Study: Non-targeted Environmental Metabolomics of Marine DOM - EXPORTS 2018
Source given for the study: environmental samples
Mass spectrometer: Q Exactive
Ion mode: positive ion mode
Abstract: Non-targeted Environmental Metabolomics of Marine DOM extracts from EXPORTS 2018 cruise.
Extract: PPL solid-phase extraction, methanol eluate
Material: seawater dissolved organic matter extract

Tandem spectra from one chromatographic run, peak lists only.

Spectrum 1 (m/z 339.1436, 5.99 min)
{"data": [[159.1169, 219], [173.0962, 301], [187.1118, 243], [191.1066, 235], [201.0910, 256], [215.1069, 306], [219.1019, 225], [229.1223, 222], [233.1170, 300], [243.1019, 212], [261.1123, 374], [275.1278, 344], [279.1225, 243], [293.1385, 297], [303.1591, 249], [321.1331, 433], [321.1692, 361], [339.1415, 1000]]}

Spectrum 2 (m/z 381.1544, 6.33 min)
{"data": [[187.1117, 147], [215.1070, 169], [229.1221, 176], [257.1179, 209], [257.1534, 149], [285.1126, 170], [285.1484, 177], [299.1646, 157], [303.1224, 185], [303.1592, 192], [317.1388, 193], [317.1750, 186], [345.1704, 184], [349.1278, 171], [363.1427, 233], [363.1817, 238], [364.1829, 147], [381.1521, 1000]]}

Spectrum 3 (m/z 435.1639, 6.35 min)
{"data": [[109.0644, 55], [123.0798, 50], [135.0800, 48], [157.1010, 60], [227.1059, 60], [269.1524, 46], [329.1373, 57], [339.1578, 67], [343.1536, 56], [353.1730, 66], [371.1879, 71], [389.1571, 48], [399.1396, 53], [399.1787, 54], [403.1375, 64], [417.1438, 100], [417.1905, 95], [435.1602, 1000]]}

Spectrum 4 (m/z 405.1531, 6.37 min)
{"data": [[109.0649, 46], [197.1331, 45], [199.1119, 40], [211.1120, 42], [225.1273, 41], [295.1692, 43], [313.1427, 46], [327.1253, 50], [327.1594, 46], [341.1378, 44], [341.1754, 85], [359.1472, 71], [359.1862, 43], [369.1718, 56], [373.1236, 57], [387.1351, 86], [387.1858, 107], [405.1520, 1000]]}

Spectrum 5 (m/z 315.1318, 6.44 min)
{"data": [[97.0650, 18], [107.0856, 17], [109.0650, 20], [119.0855, 18], [123.0806, 18], [135.0530, 678], [149.0961, 18], [163.0757, 20], [177.0912, 25], [191.1066, 18], [193.0951, 183], [195.1013, 19], [209.1331, 16], [223.0963, 16], [237.1124, 20], [269.1535, 28], [297.1504, 38], [315.1312, 1000]]}

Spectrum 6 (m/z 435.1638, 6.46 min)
{"data": [[107.0851, 44], [157.1005, 44], [159.0800, 46], [177.0900, 53], [187.1109, 42], [215.1060, 41], [227.1054, 47], [311.1620, 65], [343.1533, 41], [353.1737, 52], [357.1684, 55], [371.1842, 71], [373.1599, 54], [399.1784, 55], [403.1350, 85], [417.1442, 102], [417.1914, 61], [435.1593, 1000]]}

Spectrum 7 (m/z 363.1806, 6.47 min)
{"data": [[157.1011, 366], [239.1434, 357], [243.1384, 363], [257.1178, 309], [257.1535, 460], [271.1335, 395], [271.1677, 367], [281.1534, 309], [285.1487, 429], [299.1640, 690], [303.1228, 306], [303.1595, 396], [317.1386, 410], [317.1712, 448], [327.1596, 572], [345.1325, 460], [345.1703, 1000], [346.1657, 302]]}

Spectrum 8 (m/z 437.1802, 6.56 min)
{"data": [[107.0856, 88], [119.0856, 78], [173.0961, 86], [185.0964, 95], [225.1266, 86], [267.1377, 87], [271.1327, 97], [295.1322, 88], [313.1438, 100], [327.1581, 83], [341.1372, 114], [359.1490, 87], [373.1627, 128], [377.1590, 79], [391.1749, 81], [405.1588, 108], [419.1631, 185], [437.1851, 1000]]}

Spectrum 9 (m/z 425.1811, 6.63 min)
{"data": [[95.0492, 532], [123.0804, 518], [159.0805, 528], [173.0959, 616], [189.0914, 500], [199.1120, 518], [211.1119, 500], [255.1395, 588], [269.1176, 623], [287.1278, 702], [301.1434, 570], [315.1224, 680], [329.1381, 929], [347.1487, 700], [361.1657, 627], [389.1530, 603], [390.1560, 708], [407.1692, 1000]]}

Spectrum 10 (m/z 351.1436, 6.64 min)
{"data": [[159.1170, 123], [185.0964, 113], [199.1120, 125], [231.1388, 118], [245.1175, 144], [245.1538, 145], [255.1387, 112], [273.1136, 118], [273.1485, 144], [287.1643, 203], [291.1226, 127], [293.1367, 115], [305.1382, 138], [305.1750, 152], [315.1591, 190], [333.1345, 199], [333.1699, 256], [351.1416, 1000]]}

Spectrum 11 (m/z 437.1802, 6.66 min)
{"data": [[119.0857, 74], [227.1072, 80], [257.1169, 80], [271.1335, 89], [285.1121, 80], [285.1486, 72], [295.1324, 78], [299.1281, 87], [313.1440, 99], [341.1448, 95], [341.1692, 96], [359.1481, 99], [377.1585, 80], [401.1585, 71], [405.1565, 112], [419.1651, 173], [419.2140, 73], [437.1846, 1000]]}

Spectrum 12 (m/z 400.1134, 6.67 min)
{"data": [[160.1122, 89], [187.1355, 77], [200.1436, 82], [212.1435, 129], [213.1510, 69], [254.1905, 187], [255.1983, 220], [273.2097, 65], [287.1271, 84], [305.1376, 124], [319.1530, 109], [333.1325, 97], [337.1642, 70], [347.1477, 94], [351.1431, 101], [365.1596, 191], [383.1707, 105], [400.1123, 1000]]}

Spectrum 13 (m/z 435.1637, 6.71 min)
{"data": [[95.0488, 52], [109.0644, 51], [119.0851, 59], [169.1001, 49], [201.0895, 50], [269.1514, 63], [277.0666, 55], [283.1317, 52], [297.1459, 52], [339.1567, 67], [343.1525, 60], [371.1831, 63], [373.1597, 51], [399.1816, 62], [403.1364, 62], [417.1415, 97], [417.1895, 85], [435.1590, 1000]]}

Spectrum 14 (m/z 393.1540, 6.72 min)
{"data": [[159.0774, 103], [171.1168, 75], [241.1227, 101], [269.1534, 109], [287.1276, 70], [297.1483, 89], [301.1436, 88], [315.1227, 85], [315.1592, 137], [329.1741, 107], [343.1540, 68], [347.1485, 69], [347.1827, 70], [357.1697, 95], [361.1272, 94], [375.1399, 110], [375.1825, 150], [393.1522, 1000]]}

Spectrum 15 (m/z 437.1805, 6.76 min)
{"data": [[83.0494, 100], [105.0699, 90], [119.0855, 90], [135.0805, 88], [161.0960, 99], [189.0907, 91], [213.1275, 97], [229.1223, 90], [299.1634, 96], [313.1431, 118], [341.1386, 90], [341.1749, 116], [359.1492, 110], [373.1620, 123], [391.1765, 104], [405.1537, 113], [419.1650, 139], [437.1837, 1000]]}

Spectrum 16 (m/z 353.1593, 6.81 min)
{"data": [[145.1010, 184], [157.1012, 201], [159.1169, 201], [187.1122, 214], [215.1072, 252], [229.1223, 303], [233.1175, 212], [247.1318, 205], [257.1173, 253], [261.1104, 193], [275.1279, 383], [289.1433, 232], [293.1380, 241], [307.1536, 257], [321.1325, 196], [335.1488, 269], [336.1514, 248], [353.1623, 1000]]}

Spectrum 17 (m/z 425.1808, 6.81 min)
{"data": [[107.0855, 684], [123.0804, 736], [173.0961, 725], [177.0907, 751], [179.0690, 665], [193.0846, 661], [237.1084, 1000], [269.1183, 781], [283.1330, 723], [301.1436, 711], [329.1382, 719], [343.1540, 659], [347.1488, 825], [375.1446, 728], [390.1588, 938], [393.1557, 691], [407.1667, 848], [408.1720, 754]]}

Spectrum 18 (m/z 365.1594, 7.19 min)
{"data": [[101.0596, 135], [199.1116, 119], [203.1063, 144], [217.1228, 130], [241.1222, 137], [259.1340, 140], [273.1487, 125], [287.1281, 146], [287.1587, 152], [301.1434, 136], [301.1805, 162], [305.1375, 130], [319.1537, 159], [329.1750, 210], [333.1322, 119], [347.1483, 234], [347.1857, 197], [365.1574, 1000]]}

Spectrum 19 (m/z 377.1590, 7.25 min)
{"data": [[183.1168, 66], [229.1234, 66], [232.1109, 84], [239.1440, 71], [257.1176, 73], [271.1325, 76], [281.1539, 67], [299.1642, 132], [313.1432, 71], [313.1803, 94], [317.1386, 82], [327.1601, 69], [331.1530, 86], [341.1768, 90], [345.1325, 86], [359.1482, 128], [359.1860, 158], [377.1573, 1000]]}

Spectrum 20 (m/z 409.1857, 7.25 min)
{"data": [[109.0650, 733], [123.0805, 481], [171.1171, 489], [177.0902, 576], [203.1065, 488], [237.1096, 479], [243.1383, 531], [257.1539, 459], [271.1331, 521], [285.1486, 750], [299.1272, 464], [313.1441, 520], [331.1544, 660], [345.1709, 543], [359.1478, 620], [373.1656, 497], [377.1594, 518], [391.1742, 1000]]}

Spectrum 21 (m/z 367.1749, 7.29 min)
{"data": [[123.0417, 960], [137.0582, 587], [187.1121, 556], [229.1222, 637], [237.1101, 1000], [243.1381, 606], [257.1171, 630], [261.1112, 667], [271.1320, 575], [289.1437, 816], [303.1589, 667], [317.1384, 677], [321.1676, 573], [331.1543, 605], [332.1570, 570], [335.1497, 558], [349.1646, 968], [350.1671, 655]]}

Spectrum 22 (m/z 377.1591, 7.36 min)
{"data": [[119.0857, 66], [211.1125, 65], [229.1229, 61], [239.1067, 61], [257.1171, 68], [271.1325, 76], [299.1281, 88], [299.1641, 83], [313.1432, 80], [313.1804, 79], [317.1382, 79], [331.1546, 70], [331.1888, 66], [341.1743, 77], [345.1330, 84], [359.1473, 91], [359.1858, 163], [377.1571, 1000]]}

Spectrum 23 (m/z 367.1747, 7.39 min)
{"data": [[123.0417, 731], [137.0578, 1000], [173.0967, 453], [179.0681, 569], [229.1225, 510], [237.1102, 968], [243.1385, 474], [261.1489, 446], [271.1331, 552], [289.1435, 753], [303.1590, 694], [307.1538, 559], [317.1385, 512], [331.1543, 506], [332.1569, 442], [335.1484, 480], [349.1647, 743], [350.1671, 504]]}

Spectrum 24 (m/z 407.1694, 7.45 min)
{"data": [[107.0855, 83], [109.0650, 77], [123.0805, 66], [157.1017, 79], [241.1217, 83], [255.1382, 67], [283.1324, 83], [297.1485, 66], [301.1431, 77], [329.1420, 79], [329.1755, 75], [343.1906, 92], [347.1497, 70], [371.1853, 69], [375.1429, 118], [389.1532, 108], [389.2014, 130], [407.1676, 1000]]}

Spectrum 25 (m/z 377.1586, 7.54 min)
{"data": [[171.1171, 64], [197.1328, 60], [211.1118, 58], [229.1236, 64], [257.1541, 60], [271.1332, 70], [281.1537, 60], [285.1493, 62], [299.1281, 62], [299.1644, 104], [313.1801, 83], [317.1751, 63], [331.1902, 64], [341.1754, 82], [345.1314, 81], [359.1484, 93], [359.1864, 146], [377.1574, 1000]]}

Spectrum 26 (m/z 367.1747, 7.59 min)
{"data": [[107.0853, 436], [123.0418, 1000], [123.0803, 454], [137.0582, 489], [179.0686, 522], [187.1116, 476], [229.1222, 618], [237.1104, 967], [243.1385, 618], [261.1497, 474], [271.1326, 523], [275.1279, 477], [289.1433, 703], [321.1705, 481], [331.1527, 470], [335.1487, 424], [349.1641, 629], [350.1667, 478]]}

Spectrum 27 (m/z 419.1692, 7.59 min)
{"data": [[97.0651, 545], [107.0856, 509], [109.0650, 644], [123.0804, 498], [133.1015, 548], [255.1390, 575], [297.1483, 902], [325.1436, 562], [343.1544, 659], [357.1721, 749], [361.1643, 521], [371.1482, 523], [377.1564, 591], [385.1631, 500], [385.2021, 530], [389.1607, 887], [403.1672, 1000], [403.2132, 626]]}

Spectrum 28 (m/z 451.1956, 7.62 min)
{"data": [[95.0491, 85], [105.0701, 69], [107.0857, 73], [109.0648, 97], [121.1011, 71], [123.0805, 82], [133.1012, 92], [135.0806, 65], [145.1017, 75], [173.0958, 82], [187.1116, 69], [189.0913, 71], [321.1299, 136], [327.1588, 64], [405.1936, 83], [419.1708, 117], [433.1823, 116], [451.1944, 1000]]}

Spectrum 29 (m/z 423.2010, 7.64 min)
{"data": [[109.0650, 197], [119.0856, 218], [123.0803, 268], [125.0597, 198], [157.1012, 208], [173.0966, 238], [193.0847, 197], [215.1073, 237], [229.1225, 202], [313.1435, 217], [327.1585, 263], [345.1710, 266], [373.1653, 292], [387.1810, 235], [388.1833, 264], [391.1742, 200], [405.1920, 324], [423.2049, 1000]]}

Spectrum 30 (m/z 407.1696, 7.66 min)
{"data": [[81.0700, 62], [107.0854, 64], [109.0650, 71], [119.0854, 74], [135.0804, 62], [157.1016, 64], [161.0960, 62], [241.1219, 74], [255.1369, 64], [283.1691, 101], [311.1639, 70], [325.1800, 64], [329.1753, 86], [371.1853, 100], [375.1427, 132], [389.1568, 65], [389.1978, 127], [407.1674, 1000]]}

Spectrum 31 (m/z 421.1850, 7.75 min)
{"data": [[95.0854, 61], [97.0650, 68], [107.0856, 89], [123.0806, 60], [173.0963, 62], [203.1066, 60], [243.1380, 59], [255.1381, 65], [283.1326, 68], [297.1490, 60], [301.1435, 64], [325.1442, 61], [343.1922, 60], [385.2018, 57], [389.1592, 101], [403.1650, 96], [403.2196, 87], [421.1832, 1000]]}

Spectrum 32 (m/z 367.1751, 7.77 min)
{"data": [[107.0856, 258], [123.0416, 486], [137.0578, 295], [161.0961, 232], [179.0698, 224], [229.1221, 251], [237.1091, 501], [243.1394, 230], [247.1319, 254], [257.1172, 260], [271.1335, 242], [275.1280, 231], [289.1438, 417], [303.1591, 278], [307.1548, 260], [335.1455, 288], [349.1637, 320], [367.1804, 1000]]}

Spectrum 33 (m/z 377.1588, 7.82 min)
{"data": [[107.0857, 67], [211.1121, 70], [229.1213, 71], [257.1166, 73], [257.1545, 77], [271.1335, 82], [285.1482, 83], [299.1273, 61], [299.1635, 90], [313.1802, 98], [317.1393, 61], [317.1755, 64], [331.1904, 71], [341.1760, 69], [345.1320, 97], [359.1473, 89], [359.1858, 167], [377.1572, 1000]]}

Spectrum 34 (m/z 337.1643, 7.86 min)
{"data": [[145.1016, 170], [157.1013, 177], [161.0961, 177], [171.1171, 177], [203.1062, 167], [217.1223, 199], [231.1385, 252], [235.1331, 176], [245.1169, 162], [245.1545, 161], [259.1332, 287], [273.1486, 240], [277.1430, 190], [291.1591, 192], [305.1387, 190], [319.1540, 260], [320.1574, 165], [337.1626, 1000]]}

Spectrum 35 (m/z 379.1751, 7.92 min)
{"data": [[107.0856, 104], [119.0855, 105], [145.1011, 104], [171.1177, 112], [187.1112, 104], [241.1225, 113], [255.1390, 136], [259.1354, 111], [269.1537, 98], [287.1635, 95], [301.1437, 160], [315.1596, 133], [319.1546, 116], [329.1756, 96], [347.1480, 115], [361.1631, 195], [361.2018, 121], [379.1729, 1000]]}

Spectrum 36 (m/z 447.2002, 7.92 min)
{"data": [[95.0856, 523], [97.0650, 557], [109.0649, 466], [109.1015, 615], [123.0804, 461], [133.1013, 426], [137.0961, 442], [157.1009, 454], [161.0964, 513], [169.1010, 503], [239.1070, 484], [323.1649, 499], [341.1740, 467], [351.1965, 486], [369.1695, 491], [397.1620, 508], [415.1762, 678], [429.1829, 1000]]}

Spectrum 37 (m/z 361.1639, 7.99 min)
{"data": [[95.0858, 50], [107.0859, 55], [109.0650, 52], [227.1428, 45], [237.1273, 49], [241.1233, 57], [255.1381, 65], [269.1538, 72], [283.1326, 62], [297.1490, 50], [297.1855, 47], [301.1433, 71], [315.1595, 64], [325.1796, 51], [329.1389, 82], [343.1531, 92], [343.1904, 77], [361.1625, 1000]]}

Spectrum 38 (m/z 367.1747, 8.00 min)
{"data": [[97.0649, 204], [107.0859, 212], [109.0648, 174], [119.0857, 185], [121.1012, 167], [123.0416, 353], [193.0841, 172], [215.1069, 185], [229.1227, 203], [237.1100, 243], [243.1384, 193], [275.1278, 200], [289.1439, 286], [293.1380, 170], [307.1536, 194], [335.1493, 175], [349.1655, 210], [367.1787, 1000]]}

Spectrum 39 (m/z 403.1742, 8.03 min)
{"data": [[95.0491, 36], [97.0648, 41], [107.0856, 43], [109.0649, 37], [111.0805, 36], [119.0857, 42], [149.0962, 34], [161.0960, 35], [183.1167, 39], [297.1472, 35], [325.1429, 39], [343.1540, 38], [357.1682, 47], [357.2061, 39], [359.1826, 52], [385.1594, 86], [385.2058, 86], [403.1729, 1000]]}

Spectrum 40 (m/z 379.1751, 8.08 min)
{"data": [[109.0650, 107], [157.1011, 105], [171.1166, 104], [199.1117, 109], [213.1273, 92], [241.1224, 93], [255.1380, 109], [259.1328, 95], [287.1281, 97], [301.1434, 121], [319.1536, 156], [329.1374, 108], [343.1910, 103], [347.1468, 106], [347.1867, 88], [361.1641, 129], [361.2030, 152], [379.1731, 1000]]}

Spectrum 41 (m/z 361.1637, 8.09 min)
{"data": [[109.0648, 53], [195.1168, 59], [199.1113, 57], [209.1332, 68], [227.1436, 57], [241.1216, 79], [255.1380, 90], [265.1226, 66], [269.1536, 79], [283.1328, 64], [283.1681, 62], [297.1496, 57], [301.1430, 78], [315.1587, 92], [329.1395, 85], [343.1536, 126], [343.1910, 100], [361.1625, 1000]]}

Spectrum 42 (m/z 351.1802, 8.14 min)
{"data": [[95.0491, 674], [107.0855, 457], [227.1432, 488], [231.1388, 477], [245.1534, 521], [255.1382, 543], [259.1324, 504], [273.1482, 868], [277.1603, 872], [287.1643, 673], [291.1591, 550], [293.1361, 961], [301.1430, 536], [305.1801, 492], [315.1587, 480], [319.1546, 638], [333.1698, 897], [334.1367, 1000]]}

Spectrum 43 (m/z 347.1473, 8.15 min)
{"data": [[157.1014, 54], [171.1170, 51], [177.0910, 50], [199.1116, 54], [241.1232, 70], [269.1173, 58], [269.1535, 105], [283.1691, 80], [287.1282, 58], [287.1643, 75], [301.1429, 48], [301.1801, 85], [311.1642, 55], [315.1224, 48], [315.1592, 77], [329.1373, 58], [329.1743, 132], [347.1466, 1000]]}

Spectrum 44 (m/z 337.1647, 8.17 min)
{"data": [[145.1011, 161], [157.1015, 157], [161.0962, 159], [171.1166, 187], [175.1121, 157], [203.1069, 198], [217.1225, 181], [231.1381, 184], [241.1224, 159], [245.1169, 176], [259.1329, 286], [273.1853, 158], [277.1429, 218], [291.1596, 162], [305.1378, 265], [319.1537, 200], [319.1910, 157], [337.1627, 1000]]}

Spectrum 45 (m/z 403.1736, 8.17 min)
{"data": [[93.0701, 39], [95.0853, 42], [97.0649, 51], [99.0442, 39], [107.0856, 53], [119.0854, 43], [123.0420, 49], [157.1017, 41], [159.1171, 46], [171.1171, 37], [237.1279, 43], [241.1235, 38], [325.1433, 44], [325.1795, 47], [339.1954, 43], [385.1619, 60], [385.2049, 71], [403.1729, 1000]]}

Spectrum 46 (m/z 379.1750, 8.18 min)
{"data": [[95.0857, 98], [97.0649, 96], [123.0805, 123], [171.1169, 96], [213.1275, 120], [241.1222, 136], [255.1380, 105], [283.1331, 145], [283.1686, 113], [287.1285, 121], [301.1432, 154], [315.1958, 101], [319.1552, 144], [347.1502, 131], [361.1621, 178], [361.2036, 182], [362.1665, 110], [379.1728, 1000]]}

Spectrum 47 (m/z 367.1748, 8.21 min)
{"data": [[105.0699, 164], [109.0651, 203], [121.1013, 235], [123.0417, 398], [123.0802, 217], [133.1012, 180], [137.0575, 300], [145.1011, 175], [161.0959, 173], [179.0688, 275], [215.1064, 193], [229.1227, 240], [237.1100, 392], [271.1329, 193], [289.1440, 235], [307.1536, 218], [349.2014, 193], [367.1792, 1000]]}

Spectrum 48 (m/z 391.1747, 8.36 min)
{"data": [[95.0855, 63], [149.0235, 1000], [167.0339, 114], [211.1122, 58], [285.1482, 64], [295.1320, 55], [295.1688, 67], [313.1435, 70], [313.1791, 76], [327.1602, 55], [327.1967, 59], [331.1535, 73], [341.1748, 55], [355.1913, 63], [359.1485, 86], [373.1609, 87], [373.1992, 88], [391.1729, 896]]}

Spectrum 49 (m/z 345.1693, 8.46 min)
{"data": [[97.0649, 83], [123.0417, 189], [123.0804, 93], [137.0574, 151], [183.1167, 76], [197.0785, 131], [225.1272, 80], [239.1436, 74], [267.1378, 122], [271.0715, 84], [285.1486, 137], [296.1212, 65], [299.1639, 147], [313.0811, 68], [313.1437, 78], [327.1589, 195], [327.1937, 66], [345.1672, 1000]]}

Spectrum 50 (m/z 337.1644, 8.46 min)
{"data": [[119.0858, 186], [123.0805, 166], [145.1012, 180], [157.1004, 182], [159.1169, 185], [171.1169, 176], [199.1118, 173], [203.1060, 183], [217.1221, 266], [231.1380, 221], [245.1171, 165], [259.1336, 328], [277.1433, 264], [287.1285, 188], [305.1378, 264], [319.1534, 316], [319.1898, 220], [337.1626, 1000]]}

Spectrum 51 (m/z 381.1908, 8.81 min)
{"data": [[97.0650, 147], [109.0650, 134], [119.0857, 137], [123.0419, 161], [123.0808, 205], [137.0580, 112], [173.0965, 126], [193.0836, 279], [195.0995, 145], [209.0793, 263], [225.1277, 126], [237.1104, 146], [243.1379, 118], [303.1594, 123], [323.1463, 134], [331.1543, 123], [349.1650, 127], [381.1939, 1000]]}

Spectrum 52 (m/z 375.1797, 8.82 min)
{"data": [[95.0490, 61], [95.0858, 58], [97.0648, 73], [119.0855, 69], [123.0803, 58], [133.1013, 66], [145.1013, 71], [269.1533, 79], [283.1326, 61], [297.1485, 97], [311.1639, 62], [315.1588, 84], [315.1953, 76], [329.1745, 81], [343.1540, 114], [357.1690, 84], [357.2088, 116], [375.1778, 1000]]}

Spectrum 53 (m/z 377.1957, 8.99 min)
{"data": [[97.0648, 160], [123.0805, 106], [135.0803, 104], [183.1171, 106], [215.1070, 106], [239.1436, 140], [257.1534, 106], [281.1534, 132], [299.1634, 151], [309.1466, 122], [317.1746, 128], [327.1584, 138], [331.1900, 150], [341.1758, 118], [345.1318, 112], [345.1701, 210], [359.1848, 277], [377.1936, 1000]]}

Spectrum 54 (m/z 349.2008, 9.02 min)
{"data": [[121.1014, 293], [123.0805, 145], [163.1123, 177], [195.1376, 149], [229.1237, 170], [243.1378, 148], [257.1172, 163], [257.1540, 177], [271.1692, 160], [285.1848, 180], [289.1425, 228], [299.1641, 147], [313.1801, 179], [317.1371, 186], [317.1746, 188], [331.1541, 157], [331.1907, 287], [349.1978, 1000]]}

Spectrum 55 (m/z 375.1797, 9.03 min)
{"data": [[93.0699, 60], [95.0858, 62], [97.0649, 59], [107.0855, 67], [113.0598, 57], [119.0856, 69], [123.0417, 72], [123.0806, 72], [173.0959, 65], [203.1049, 68], [269.1533, 57], [283.1330, 57], [297.1478, 88], [315.1596, 71], [329.1744, 87], [343.1529, 128], [357.1699, 94], [375.1781, 1000]]}

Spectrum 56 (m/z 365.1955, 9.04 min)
{"data": [[97.0649, 185], [109.0646, 199], [119.0858, 171], [123.0805, 222], [133.1014, 181], [157.1010, 223], [185.1324, 173], [193.0843, 202], [245.1538, 192], [259.1321, 182], [273.1492, 190], [287.1640, 309], [305.1747, 204], [315.1588, 238], [319.1908, 201], [333.1693, 200], [347.1842, 248], [365.1934, 1000]]}

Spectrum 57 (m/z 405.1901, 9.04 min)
{"data": [[93.0700, 61], [95.0489, 67], [95.0857, 68], [97.0649, 77], [99.0441, 65], [109.0650, 76], [109.1016, 59], [121.1012, 61], [123.0805, 100], [171.1167, 59], [267.1373, 65], [285.1491, 60], [299.1646, 63], [313.1805, 59], [355.1919, 61], [373.1657, 105], [387.2172, 94], [405.1896, 1000]]}

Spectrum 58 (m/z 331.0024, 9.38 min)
{"data": [[98.9842, 1000], [119.0856, 27], [123.0806, 25], [174.9927, 53], [176.9892, 107], [178.0973, 26], [183.1167, 24], [211.1120, 31], [253.1586, 22], [267.1747, 23], [271.1380, 30], [271.1691, 44], [285.1489, 24], [285.1851, 43], [299.1281, 24], [299.1641, 26], [313.1436, 25], [313.1803, 88]]}

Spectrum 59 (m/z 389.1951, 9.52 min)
{"data": [[95.0492, 56], [95.0856, 78], [97.0649, 72], [107.0854, 50], [109.0648, 56], [109.1012, 59], [119.0855, 60], [121.1012, 81], [123.0802, 70], [149.0962, 53], [157.1011, 53], [311.1637, 56], [329.1739, 83], [339.1598, 51], [343.1896, 51], [357.1676, 110], [371.1841, 115], [389.1933, 1000]]}

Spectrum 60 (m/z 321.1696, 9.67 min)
{"data": [[83.0493, 153], [95.0859, 174], [107.0855, 159], [119.0855, 221], [121.1012, 194], [123.0807, 192], [133.1009, 236], [159.1168, 171], [187.1126, 188], [229.1230, 193], [235.1300, 242], [243.1377, 222], [261.1483, 283], [275.1652, 197], [289.1435, 174], [303.1583, 315], [303.1953, 288], [321.1679, 1000]]}
